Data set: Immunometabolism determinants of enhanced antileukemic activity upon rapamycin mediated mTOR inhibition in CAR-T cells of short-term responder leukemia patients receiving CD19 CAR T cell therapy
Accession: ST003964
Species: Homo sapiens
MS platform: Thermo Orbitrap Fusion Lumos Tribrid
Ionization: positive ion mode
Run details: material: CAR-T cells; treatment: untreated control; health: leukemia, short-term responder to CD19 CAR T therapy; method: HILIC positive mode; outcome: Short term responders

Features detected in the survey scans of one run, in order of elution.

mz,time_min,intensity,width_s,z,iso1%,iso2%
81.0447,6.75,7.5e5,3,-,-,-
253.0206,6.76,7.3e5,87,-,-,-
701.5591,6.76,2.2e5,13,-,-,-
186.9932,6.76,1.9e5,28,-,-,-
610.1836,6.76,1.2e5,9,-,-,-
512.4154,6.76,1.2e5,40,-,-,-
88.1120,6.77,4.1e5,17,-,-,-
290.1056,6.77,1.7e5,16,-,-,-
690.5060,6.78,1.9e5,17,-,-,-
121.9661,6.79,1.1e6,28,-,-,-
217.1048,6.79,2.2e5,31,-,-,-
146.9874,6.79,1.5e5,9,-,-,-
89.0709,6.80,1.2e5,18,-,-,-
195.1379,6.80,1.2e5,45,-,-,-
81.0447,6.81,7.4e5,4,-,-,-
100.0757,6.81,6.5e5,25,-,-,-
648.4622,6.81,2.8e5,70,-,-,-
102.1350,6.81,1.2e5,16,-,-,-
270.1449,6.83,1.9e5,54,-,-,-
117.0658,6.83,1.8e5,31,-,-,-
230.0041,6.83,1.8e5,4,-,-,-
430.3891,6.83,1.2e5,48,-,-,-
118.1226,6.84,1.1e6,6,-,-,-
81.0447,6.84,6.9e5,2,-,-,-
139.1229,6.86,8.2e5,3,-,-,-
210.0091,6.86,2.7e5,71,-,-,-
692.5219,6.86,2.7e5,15,-,-,-
290.1602,6.86,1.8e5,16,-,-,-
212.1645,6.86,1.5e5,88,-,-,-
293.2226,6.86,1.3e5,55,-,-,-
346.1316,6.87,2.0e5,27,-,-,-
81.0447,6.88,6.9e5,2,-,-,-
107.0855,6.88,1.6e5,55,-,-,-
87.0916,6.89,2.6e5,61,-,-,-
262.1916,6.89,1.6e5,27,-,-,-
691.5097,6.89,1.3e5,15,-,-,-
736.5426,6.90,1.3e5,26,-,-,-
150.1124,6.91,1.7e5,14,-,-,-
129.1022,6.92,5.4e5,14,-,-,-
105.0657,6.94,3.8e5,2,-,-,-
